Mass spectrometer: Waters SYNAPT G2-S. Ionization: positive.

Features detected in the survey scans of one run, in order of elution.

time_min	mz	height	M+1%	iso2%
9.24	258.274	7.9e2	-	-
9.24	297.177	7.8e2	-	-
9.24	415.165	4.8e2	-	-
9.24	611.175	4.2e2	-	-
9.25	241.268	7.8e2	-	-
9.25	457.222	5.6e2	-	-
9.25	439.212	5.1e2	-	-
9.25	528.191	4.7e2	-	-
9.25	685.200	7.3e2	-	-
9.25	625.326	6.8e2	-	-
9.25	596.189	4.3e2	-	-
9.26	550.247	5.3e2	-	-
9.27	466.224	7.0e2	-	-
9.27	532.236	6.9e2	-	-
9.27	338.159	4.2e2	-	-
9.28	326.375	6.9e2	-	-
9.28	329.101	6.5e2	-	-
9.28	275.091	6.1e2	-	-
9.28	493.223	5.7e2	-	-
9.28	485.217	4.3e2	-	-
9.30	572.222	4.7e2	-	-
9.30	349.126	8.0e2	-	-
9.30	532.229	5.6e2	-	-
9.30	1057.286	4.2e2	-	-
9.30	835.234	7.2e2	44	-
9.31	526.341	7.6e2	-	-
9.31	836.222	5.3e2	54	-
9.32	409.181	5.4e2	-	-
9.32	324.151	4.4e2	-	-
9.34	550.241	6.7e2	-	-
9.34	341.178	4.7e2	-	-
9.34	241.268	6.9e2	-	-
9.34	270.141	4.8e2	-	-
9.34	343.146	4.3e2	-	-
9.35	761.197	4.3e2	-	-
9.35	364.133	4.3e2	-	-
9.35	422.188	7.7e2	-	-
9.35	478.308	6.2e2	-	-
9.35	275.102	4.9e2	-	-
9.35	414.182	4.4e2	-	-
